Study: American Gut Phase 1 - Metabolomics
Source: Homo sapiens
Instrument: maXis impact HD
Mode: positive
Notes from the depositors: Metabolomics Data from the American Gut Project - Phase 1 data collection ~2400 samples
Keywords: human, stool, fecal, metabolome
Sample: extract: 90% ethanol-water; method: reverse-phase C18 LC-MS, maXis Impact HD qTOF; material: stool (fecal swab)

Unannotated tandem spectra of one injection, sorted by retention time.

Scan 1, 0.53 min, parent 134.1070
87.0996 <100%>
86.0966 <32%>
134.1042 <9%>
88.0993 <6%>
122.1017 <6%>
132.1003 <6%>
104.0095 <3%>

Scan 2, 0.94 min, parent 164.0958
120.0818 <100%>
141.0935 <12%>
162.0766 <7%>
103.0542 <7%>
145.9323 <7%>
143.9898 <6%>
151.0848 <6%>
98.8711 <5%>
120.1133 <5%>

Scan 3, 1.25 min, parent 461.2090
242.0995 <100%>
242.0625 <11%>
458.9615 <11%>
243.0975 <9%>
276.0844 <8%>
271.9338 <7%>
146.0169 <7%>
227.1961 <7%>
137.0449 <7%>
148.9381 <6%>
200.0605 <6%>
369.1691 <6%>
127.1156 <5%>
241.7409 <5%>
250.9704 <5%>
439.8504 <5%>
93.0704 <5%>
173.0754 <5%>
253.0619 <5%>
441.9576 <5%>
244.0844 <4%>
417.3289 <4%>

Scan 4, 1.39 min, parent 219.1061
217.1057 <100%>
219.1080 <82%>
177.0185 <26%>
184.1064 <23%>
198.0272 <20%>
160.0926 <18%>
86.0964 <17%>
100.0745 <17%>
158.1249 <15%>
203.0304 <14%>
124.0742 <10%>

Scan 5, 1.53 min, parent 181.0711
181.0743 <100%>
141.9577 <15%>
138.0758 <12%>
140.0945 <7%>
134.9472 <6%>
163.0858 <6%>

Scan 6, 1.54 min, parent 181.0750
181.0715 <100%>
159.9694 <16%>
138.0634 <16%>
141.9597 <14%>
113.9630 <10%>
152.9522 <10%>
157.9747 <8%>
136.0715 <7%>
103.9982 <6%>
116.9335 <6%>
84.9581 <6%>
97.9679 <6%>
162.9410 <6%>
144.0777 <6%>
131.9750 <5%>

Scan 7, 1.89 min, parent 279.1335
279.1355 <100%>
136.0751 <59%>
137.0767 <20%>
116.0710 <17%>
240.9807 <16%>
208.9469 <11%>
117.0772 <11%>
149.0725 <10%>
237.1298 <10%>
253.8517 <10%>
227.1118 <9%>
248.1393 <9%>
259.1086 <9%>
178.0798 <8%>
236.9415 <7%>
201.0750 <6%>
262.1035 <6%>
123.0433 <6%>
143.0820 <6%>
182.9098 <6%>
201.0505 <5%>
205.1062 <5%>

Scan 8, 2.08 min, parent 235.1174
216.1190 <100%>
198.1123 <58%>
104.0687 <51%>
103.0396 <25%>
217.1230 <25%>
86.0628 <21%>
148.0616 <19%>
180.0996 <19%>
137.1088 <18%>
194.9370 <16%>
131.0716 <15%>
110.0666 <15%>
130.0856 <15%>
188.0697 <14%>
155.9697 <14%>
87.0409 <13%>
143.0004 <13%>
196.9662 <13%>
137.9636 <12%>
177.1124 <12%>
190.1038 <12%>
216.0927 <12%>

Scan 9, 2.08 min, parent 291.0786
289.0896 <100%>
291.0795 <80%>
221.0645 <19%>
177.0462 <19%>
231.0805 <17%>
203.0607 <12%>
109.1044 <10%>
244.1027 <10%>
132.1048 <10%>
246.1017 <8%>
159.0734 <8%>
251.0786 <8%>
243.1123 <8%>
130.0512 <7%>
159.0449 <7%>
163.0233 <7%>
207.0577 <7%>
231.0537 <7%>
250.0960 <7%>
81.0709 <7%>
245.1385 <6%>
174.0513 <6%>

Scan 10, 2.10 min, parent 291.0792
289.0885 <100%>
291.0806 <76%>
174.0623 <7%>
231.0845 <7%>
249.0365 <7%>
265.0834 <5%>
289.1553 <5%>
176.1013 <4%>
247.0866 <4%>
243.0769 <4%>
160.9855 <4%>
189.0434 <4%>
159.0320 <4%>
186.8830 <4%>
120.0559 <3%>
158.0670 <3%>
233.0876 <3%>

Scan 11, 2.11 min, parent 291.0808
289.0903 <100%>
291.0831 <79%>
130.0869 <11%>
231.0774 <9%>
289.1738 <7%>
258.0237 <7%>
86.0979 <6%>
285.2871 <6%>
241.0100 <5%>
132.0939 <5%>
221.0697 <5%>
270.0034 <5%>
222.0216 <5%>
85.0619 <5%>
189.1327 <4%>
156.1024 <4%>
186.1316 <4%>
204.0119 <4%>
100.0220 <4%>
156.9759 <3%>
159.0319 <3%>
191.9033 <3%>

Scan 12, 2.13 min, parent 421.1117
421.1105 <100%>
316.9481 <10%>
305.1318 <8%>
166.0462 <7%>
136.0754 <6%>
239.0824 <6%>
234.0885 <6%>
286.1119 <6%>
238.0599 <6%>
392.7236 <6%>
182.0896 <5%>
101.0612 <5%>
188.9159 <5%>
270.0369 <5%>
307.0472 <5%>
357.0519 <5%>
387.4010 <5%>
192.0611 <4%>
253.0825 <4%>
419.1673 <4%>
211.9862 <4%>
217.0667 <4%>

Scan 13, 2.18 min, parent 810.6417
188.0904 <100%>
170.0807 <80%>
138.0567 <52%>
168.0647 <46%>
608.2387 <39%>
126.0548 <32%>
609.2345 <28%>
200.0566 <21%>
128.0740 <19%>
405.1461 <18%>
186.0760 <14%>
608.1816 <14%>
111.0452 <12%>
423.1645 <11%>
171.0782 <11%>
129.0750 <10%>
158.0450 <10%>
204.0849 <10%>
501.0974 <10%>
696.2337 <10%>
201.0520 <9%>
345.1366 <9%>

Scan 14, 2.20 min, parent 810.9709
188.0930 <100%>
170.0811 <31%>
138.0576 <27%>
421.1489 <26%>
168.0706 <22%>
128.0716 <21%>
608.2338 <17%>
405.1593 <15%>
218.0611 <13%>
403.1349 <12%>
322.0521 <12%>
204.0911 <11%>
609.2276 <11%>
422.1473 <10%>
175.1252 <9%>
189.0915 <9%>
513.1726 <8%>
146.0833 <8%>
604.1177 <8%>
796.9539 <8%>
126.0535 <8%>
348.0257 <8%>

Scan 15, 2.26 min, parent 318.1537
318.1532 <100%>
316.1489 <67%>
262.1441 <58%>
158.0840 <56%>
201.1277 <55%>
275.1047 <51%>
148.9035 <48%>
230.0827 <48%>
131.0720 <47%>
236.0350 <47%>
131.0493 <45%>
231.0255 <45%>
208.9960 <44%>
316.2168 <44%>
261.0643 <41%>
271.1015 <41%>
267.0678 <40%>
285.1353 <38%>
163.9773 <33%>
246.0962 <33%>
299.1156 <33%>
251.0328 <30%>

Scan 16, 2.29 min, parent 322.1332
320.1378 <100%>
322.1321 <11%>
319.1346 <9%>
86.1021 <5%>
262.1373 <5%>
199.0339 <5%>
202.9722 <4%>
189.0376 <4%>
125.1110 <4%>
200.1785 <4%>
263.1383 <4%>
305.1503 <4%>
297.1361 <3%>
189.1035 <3%>
277.0695 <3%>

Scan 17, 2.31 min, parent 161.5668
139.0506 <100%>
126.0451 <86%>
145.0203 <26%>
137.9728 <21%>
139.9835 <21%>
98.9783 <18%>
137.0149 <16%>
140.0524 <14%>
149.0604 <14%>
141.0457 <14%>
148.0547 <14%>
150.0518 <14%>
119.0042 <13%>
117.0381 <12%>
100.9879 <10%>
146.9727 <8%>

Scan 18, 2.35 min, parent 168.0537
168.0546 <100%>
139.0526 <34%>
102.9695 <16%>
141.0214 <15%>
117.0390 <9%>
125.9871 <8%>
151.0979 <7%>
155.0477 <7%>
110.0607 <7%>
147.0316 <7%>
162.0142 <7%>
95.0250 <6%>
151.0302 <6%>
148.0566 <5%>
166.0684 <5%>
144.9660 <4%>

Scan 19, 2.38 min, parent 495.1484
495.1494 <100%>
119.0854 <15%>
375.2089 <13%>
153.0660 <12%>
230.1169 <12%>
314.1687 <11%>
345.2042 <11%>
346.1843 <11%>
393.7619 <11%>
493.1722 <11%>
399.1884 <10%>
423.2221 <10%>
229.1324 <9%>
261.0627 <9%>
478.1926 <9%>
127.0746 <9%>
175.1422 <9%>
210.8911 <9%>
234.0407 <9%>
135.1015 <9%>
211.0408 <9%>
310.9897 <9%>

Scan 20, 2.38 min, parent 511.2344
509.1634 <100%>
511.2343 <44%>
349.1817 <11%>
407.2253 <8%>
452.1087 <8%>
283.0646 <7%>
200.0898 <7%>
315.1696 <6%>
309.1342 <6%>
399.0107 <6%>
95.0569 <6%>
413.0520 <6%>
187.0043 <5%>
233.9267 <5%>
325.1266 <5%>
331.0912 <5%>
129.0983 <5%>
303.1440 <5%>
456.1993 <5%>
249.1087 <5%>
192.0980 <5%>
281.1369 <5%>

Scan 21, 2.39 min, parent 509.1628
509.1633 <100%>
328.2056 <15%>
349.1816 <12%>
327.1992 <12%>
221.0846 <10%>
267.1108 <8%>
506.9227 <7%>
86.0989 <7%>
455.0069 <7%>
133.0845 <6%>
183.1181 <6%>
229.0741 <6%>
198.0812 <6%>
330.1663 <6%>
373.7046 <6%>
400.1889 <6%>
274.1154 <6%>
283.0914 <6%>
427.1660 <6%>
506.0977 <5%>
89.0584 <5%>
209.1072 <5%>

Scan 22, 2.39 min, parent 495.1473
495.1483 <100%>
375.1963 <20%>
207.9801 <9%>
315.3380 <9%>
157.1304 <8%>
357.0193 <7%>
421.5133 <7%>
193.0441 <6%>
377.1707 <6%>
279.0500 <6%>
493.1906 <6%>
302.9886 <6%>
441.1814 <6%>
120.0789 <6%>
312.7989 <6%>
161.0964 <5%>
347.3904 <5%>
243.1797 <5%>
414.1632 <5%>
422.1957 <5%>
321.1435 <5%>
289.1612 <5%>

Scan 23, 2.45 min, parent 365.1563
363.1629 <100%>
365.1577 <50%>
305.1565 <10%>

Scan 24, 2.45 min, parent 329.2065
89.0597 <100%>
133.0858 <94%>
327.2010 <92%>
177.1121 <39%>
134.0891 <9%>
239.1478 <9%>
283.1746 <8%>
221.1376 <7%>
178.1152 <5%>
90.0623 <5%>
329.2058 <5%>

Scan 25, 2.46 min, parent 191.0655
191.0656 <100%>
161.0652 <55%>
126.0434 <22%>
168.0547 <15%>
150.0922 <14%>
147.0427 <13%>
121.9658 <12%>
169.0529 <11%>
130.0455 <11%>
116.9626 <9%>
90.9468 <9%>
167.9796 <9%>
139.0484 <9%>
189.0462 <8%>
150.9915 <8%>
176.1205 <8%>
97.9907 <7%>
89.0618 <7%>

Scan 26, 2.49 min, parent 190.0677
190.0674 <100%>
161.0637 <28%>
139.0512 <20%>
126.0463 <7%>
148.0597 <6%>
144.0224 <4%>
108.0340 <3%>
138.0301 <3%>
132.0991 <3%>
127.0071 <3%>
160.9873 <3%>
144.0795 <2%>
179.0024 <2%>
100.9901 <2%>
84.9553 <2%>
146.0377 <2%>
181.0398 <2%>
145.0185 <2%>
147.9505 <2%>

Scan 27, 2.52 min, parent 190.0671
190.0669 <100%>
161.0630 <32%>
126.0428 <16%>
144.0393 <12%>
95.0836 <11%>
168.0526 <11%>
149.0592 <10%>
172.0410 <10%>
148.0062 <9%>
116.0613 <9%>
138.9844 <8%>
146.0566 <8%>
132.9672 <8%>
139.0523 <7%>
161.1171 <7%>
167.9803 <5%>

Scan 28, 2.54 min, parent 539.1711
539.1772 <100%>
419.2210 <13%>
524.2625 <10%>
273.0818 <9%>
243.0819 <8%>
485.5378 <7%>
440.2396 <7%>
199.1380 <7%>
142.9358 <7%>
253.1208 <7%>
489.1927 <6%>
206.0266 <6%>
155.0682 <6%>
537.1816 <6%>
314.0189 <6%>
283.1747 <5%>
436.9316 <5%>
446.1921 <5%>
235.0263 <5%>
537.2212 <5%>
377.1555 <5%>
265.0421 <5%>

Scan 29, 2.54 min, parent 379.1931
377.1388 <100%>
379.1938 <64%>
319.1355 <24%>
218.1418 <7%>
376.7277 <7%>
377.0701 <6%>
132.1078 <6%>
166.0875 <6%>
283.1040 <6%>
149.0716 <6%>
169.1065 <6%>
269.0703 <6%>
278.0727 <6%>
377.2192 <6%>
341.0988 <5%>
355.6756 <5%>
342.1419 <5%>
305.0496 <5%>
359.1301 <5%>
85.1000 <5%>
124.0844 <4%>
309.9286 <4%>

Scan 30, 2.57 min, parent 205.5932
183.0780 <100%>
161.0649 <60%>
189.0441 <22%>
163.0274 <20%>
145.0150 <20%>
162.0707 <7%>
184.0777 <7%>
139.0549 <7%>
148.0564 <6%>
159.0393 <5%>
160.0565 <5%>
119.0012 <5%>
196.0856 <5%>
89.0603 <4%>
100.9896 <4%>
107.0820 <4%>
126.0469 <4%>
170.0433 <4%>
185.2181 <4%>
111.1141 <4%>
173.0267 <4%>
164.0345 <4%>

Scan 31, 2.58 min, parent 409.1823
407.1893 <100%>
409.1837 <42%>
349.1829 <8%>

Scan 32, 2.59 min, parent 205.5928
161.0658 <100%>
183.0770 <77%>
139.0524 <33%>
189.0451 <21%>
163.0275 <15%>
148.0607 <15%>
143.9720 <9%>
163.0632 <9%>
145.0174 <9%>
126.0450 <8%>
103.9093 <7%>
175.0716 <6%>
146.0210 <6%>
149.1346 <6%>
183.0489 <6%>
146.0656 <5%>
164.0356 <5%>
160.0754 <5%>
174.0739 <5%>
171.0302 <4%>
157.0165 <4%>
167.9956 <4%>

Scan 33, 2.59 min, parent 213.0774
213.0771 <100%>
161.0651 <49%>
183.0785 <40%>
139.0512 <22%>
138.0359 <14%>
127.0565 <14%>
100.9908 <13%>
205.0182 <13%>
148.0581 <11%>
160.9910 <11%>
174.0746 <10%>
183.0417 <10%>
190.0671 <10%>
109.1028 <8%>
134.0700 <8%>
179.0021 <8%>
152.0559 <8%>
126.0891 <8%>
145.0170 <8%>
147.0387 <8%>
177.0628 <8%>
198.1371 <8%>

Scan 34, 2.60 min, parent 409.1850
407.1885 <100%>
349.1825 <11%>
409.1893 <8%>

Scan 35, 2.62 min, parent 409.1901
407.1886 <100%>
349.1829 <12%>
409.1908 <5%>

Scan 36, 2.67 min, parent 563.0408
293.0135 <100%>
415.2558 <26%>
89.0586 <24%>
294.0136 <24%>
295.0066 <16%>
133.0876 <12%>
481.2593 <9%>
153.0667 <9%>
379.9555 <9%>
473.1063 <9%>
379.1734 <8%>
173.0883 <8%>
202.1227 <8%>
292.1157 <8%>
463.9648 <7%>
380.1464 <7%>
528.7702 <7%>
258.1376 <6%>
324.1456 <6%>
293.8668 <6%>
345.1556 <6%>
436.1816 <6%>

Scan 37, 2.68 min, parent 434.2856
415.2540 <100%>
133.0856 <38%>
89.0598 <36%>
432.2801 <32%>
416.2568 <23%>
177.1120 <20%>
221.1388 <8%>
371.2278 <4%>
417.2581 <4%>

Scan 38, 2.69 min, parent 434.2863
415.2538 <100%>
133.0858 <33%>
432.2805 <33%>
89.0598 <28%>
416.2568 <25%>
177.1119 <20%>
221.1383 <7%>
417.2600 <5%>
371.2268 <4%>
327.2008 <3%>
265.1646 <3%>

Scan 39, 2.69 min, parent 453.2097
453.2094 <100%>
451.2128 <11%>
393.2129 <2%>
451.1466 <1%>
394.2130 <1%>
303.1057 <1%>
384.2162 <1%>
249.1122 <1%>
395.1788 <1%>
410.1389 <1%>
167.0533 <1%>
307.1679 <1%>
158.0080 <1%>
319.1277 <1%>
128.0636 <1%>
376.0816 <1%>
134.1008 <1%>
175.0953 <1%>
196.0472 <1%>
244.0969 <1%>
407.1855 <1%>
448.9961 <1%>

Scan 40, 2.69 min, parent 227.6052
205.0913 <100%>
183.0781 <61%>
139.0518 <41%>
145.0152 <36%>
189.0408 <25%>
163.0297 <22%>
161.0634 <19%>
207.0557 <19%>
143.0035 <10%>
148.0560 <9%>
187.0260 <8%>
181.0381 <7%>
209.1008 <7%>
218.1591 <6%>
154.0295 <6%>
186.0224 <5%>
145.9275 <5%>
217.0544 <5%>
129.0538 <5%>
180.0814 <5%>
187.1798 <5%>
108.0336 <5%>

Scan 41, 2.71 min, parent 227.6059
205.0903 <100%>
183.0773 <92%>
189.0437 <51%>
207.0534 <50%>
161.0643 <41%>
145.0181 <41%>
163.0266 <33%>
181.0383 <18%>
180.1008 <14%>
208.0893 <12%>
174.0762 <9%>
184.0712 <9%>
182.1283 <8%>
204.1174 <7%>
123.0840 <7%>
139.0519 <7%>
127.0448 <7%>
204.0386 <6%>
191.1040 <6%>
101.0595 <6%>
201.0328 <6%>
204.0612 <6%>

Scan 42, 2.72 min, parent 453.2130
451.2150 <100%>
393.2091 <13%>
453.2154 <7%>

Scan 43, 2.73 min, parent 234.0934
234.0940 <100%>
161.0644 <29%>
183.0781 <20%>
147.0378 <13%>
205.0902 <11%>
139.0521 <10%>
159.0437 <10%>
133.0179 <7%>
126.0416 <6%>
181.0606 <6%>
173.9948 <6%>
152.0590 <6%>
160.9953 <6%>
148.0365 <5%>
212.0840 <5%>
189.0451 <5%>
145.1030 <5%>
207.0783 <5%>
177.0636 <5%>
182.0683 <5%>
174.0754 <4%>
164.8980 <4%>

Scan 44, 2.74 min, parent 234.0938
234.0931 <100%>
161.0642 <32%>
183.0773 <19%>
205.0885 <18%>
168.0532 <15%>
174.0770 <11%>
221.0700 <8%>
207.8741 <5%>
136.1177 <5%>
212.0835 <5%>
177.0540 <5%>
125.0257 <5%>
139.0528 <5%>
162.0623 <5%>
191.0707 <5%>
163.0459 <4%>
142.0385 <4%>
159.0436 <4%>
207.0507 <4%>
148.0551 <4%>
184.0590 <4%>
191.0245 <4%>

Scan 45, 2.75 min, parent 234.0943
234.0948 <100%>
161.0647 <55%>
205.0919 <39%>
183.0750 <20%>
203.0488 <13%>
95.0836 <10%>
174.0751 <10%>
146.0455 <9%>
209.0623 <9%>
217.0884 <8%>
158.0254 <7%>
173.0027 <7%>
212.0808 <7%>
211.8691 <7%>

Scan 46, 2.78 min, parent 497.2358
497.2357 <100%>
495.2402 <4%>
350.2993 <1%>
421.1200 <1%>
202.1154 <1%>
293.0489 <1%>
321.0358 <1%>
287.0209 <1%>
493.7169 <1%>
495.2831 <1%>
309.1084 <1%>
161.0827 <1%>
375.0823 <1%>
479.3025 <1%>
233.1445 <1%>
197.0756 <1%>
292.0552 <1%>
217.0629 <1%>
270.0392 <1%>
407.0470 <1%>
494.1131 <1%>
300.0222 <1%>

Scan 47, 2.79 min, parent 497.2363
497.2356 <100%>
495.2427 <21%>
437.2302 <3%>
272.0929 <1%>
494.2335 <1%>
195.0157 <1%>
225.1097 <1%>
438.2354 <1%>
147.9449 <1%>
245.1665 <1%>
495.5269 <1%>
196.1409 <1%>
216.1437 <1%>
435.2122 <1%>
441.2279 <1%>
488.6779 <1%>
194.0441 <1%>
232.1151 <1%>
377.0879 <1%>

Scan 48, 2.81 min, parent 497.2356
495.2408 <100%>
497.2377 <20%>
437.2361 <11%>

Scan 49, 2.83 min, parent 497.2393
495.2412 <100%>
437.2351 <12%>
497.2403 <8%>

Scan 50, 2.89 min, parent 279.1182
138.0296 <100%>
160.0462 <94%>
161.0463 <78%>
89.0618 <71%>
120.0788 <65%>
182.0563 <62%>
179.0003 <60%>
205.0948 <53%>
257.1021 <53%>
158.9773 <44%>
147.0398 <43%>
205.0160 <43%>
160.9889 <32%>
107.0530 <30%>
250.0618 <30%>
114.0517 <29%>
147.0131 <28%>
165.0162 <28%>
183.0804 <28%>
254.1640 <28%>
147.0821 <26%>
205.0685 <26%>

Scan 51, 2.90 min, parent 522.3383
503.3061 <100%>
520.3326 <87%>
133.0857 <43%>
89.0597 <41%>
504.3102 <22%>
177.1120 <22%>
221.1380 <7%>
522.3387 <6%>
505.3107 <6%>
265.1640 <5%>
459.2784 <4%>
309.1906 <4%>
87.0443 <3%>

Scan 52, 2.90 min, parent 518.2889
503.3064 <100%>
133.0858 <37%>
89.0597 <32%>
177.1119 <19%>
504.3094 <16%>
221.1382 <7%>
103.0387 <4%>
265.1635 <4%>

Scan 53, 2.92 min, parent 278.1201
278.1191 <100%>
256.1058 <14%>
227.1055 <11%>
168.0531 <11%>
160.0480 <11%>
139.0498 <8%>
133.0875 <8%>
203.0756 <8%>
246.9236 <8%>
233.0652 <7%>
181.0611 <7%>
161.0623 <7%>
182.0565 <6%>
260.0625 <6%>
184.0826 <6%>
189.0401 <5%>
131.1315 <5%>
249.1078 <5%>
145.9665 <5%>
174.0765 <5%>
276.2265 <5%>
107.0714 <4%>

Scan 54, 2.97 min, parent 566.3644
564.3588 <100%>
547.3318 <65%>
133.0857 <27%>
89.0597 <24%>
548.3353 <17%>
177.1119 <13%>
566.3637 <6%>
221.1381 <5%>
549.3365 <4%>
265.1639 <3%>

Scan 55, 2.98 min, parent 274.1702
133.0855 <100%>
124.0799 <52%>
89.0606 <44%>
177.1112 <44%>
274.1691 <23%>
102.0673 <21%>
155.1020 <16%>
221.1321 <13%>
80.0538 <12%>
151.0986 <11%>
252.1558 <11%>
146.0934 <11%>
164.0979 <11%>
179.1120 <8%>
265.1616 <8%>
153.0679 <7%>
142.0890 <6%>
134.0897 <6%>
202.8707 <6%>

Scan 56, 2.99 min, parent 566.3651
564.3586 <100%>
547.3323 <66%>
133.0858 <36%>
89.0598 <31%>
177.1122 <15%>
548.3348 <15%>
566.3647 <5%>
221.1376 <4%>
549.3380 <4%>
87.0442 <3%>

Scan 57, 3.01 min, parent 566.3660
564.3591 <100%>
547.3317 <69%>
133.0854 <31%>
89.0595 <27%>
177.1119 <15%>
548.3361 <15%>
566.3625 <7%>
221.1392 <6%>
549.3361 <5%>
265.1634 <3%>
87.0433 <3%>

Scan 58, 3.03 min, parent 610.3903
608.3852 <100%>
591.3593 <44%>
133.0858 <19%>
89.0598 <17%>
592.3621 <13%>
177.1122 <10%>
610.3897 <7%>

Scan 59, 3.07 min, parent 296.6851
133.0850 <100%>
89.0593 <73%>
102.0671 <46%>
155.1005 <26%>
80.0552 <21%>
177.1140 <16%>
146.0938 <13%>
168.1053 <12%>
90.0639 <12%>
124.0804 <10%>
111.0728 <8%>
137.1393 <6%>
199.1286 <5%>
103.0682 <4%>
199.0653 <4%>
103.0398 <4%>
155.0575 <4%>
217.0399 <4%>
261.1270 <4%>
145.8455 <4%>
146.8157 <4%>
252.0599 <4%>

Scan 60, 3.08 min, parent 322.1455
322.1467 <100%>
147.0657 <12%>
168.0501 <11%>
89.0610 <11%>
159.0477 <11%>
181.0627 <11%>
107.0675 <10%>
182.0692 <10%>
233.0677 <9%>
103.0461 <8%>
281.0392 <7%>
159.0326 <7%>
144.0739 <7%>
175.1017 <6%>
244.1391 <6%>
255.1121 <6%>
164.0640 <6%>
160.0391 <6%>
227.0898 <6%>
281.0775 <6%>
117.0399 <6%>
145.0569 <6%>

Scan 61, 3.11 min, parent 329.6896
89.0594 <100%>
144.0777 <68%>
133.0858 <59%>
166.0909 <43%>
188.1024 <19%>
177.1114 <15%>
210.1168 <9%>
221.1364 <9%>
232.1272 <8%>
329.6856 <5%>
131.0685 <5%>
178.1174 <4%>
90.0637 <4%>
175.0941 <4%>

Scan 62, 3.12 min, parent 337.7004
89.0595 <100%>
144.0773 <84%>
133.0848 <67%>
166.0911 <56%>
188.1038 <53%>
232.1297 <34%>
315.1617 <33%>
329.1875 <31%>
177.1116 <29%>
210.1167 <24%>
233.0691 <18%>
189.0430 <17%>
277.1016 <16%>
251.0812 <13%>
283.1801 <12%>
145.0164 <12%>
321.1231 <12%>
218.0988 <10%>
178.1152 <9%>
262.1245 <9%>
124.9899 <9%>
163.0281 <9%>

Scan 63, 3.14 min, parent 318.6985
89.0601 <100%>
133.0852 <82%>
177.1118 <43%>
124.0809 <30%>
155.1002 <29%>
102.0679 <27%>
80.0552 <24%>
221.1378 <11%>
146.0941 <9%>
111.0719 <7%>
199.1314 <7%>
134.0874 <5%>
87.0436 <5%>
178.1170 <5%>
317.1888 <4%>
164.1080 <4%>
265.1657 <4%>
90.0647 <3%>
309.1924 <3%>
146.0627 <3%>
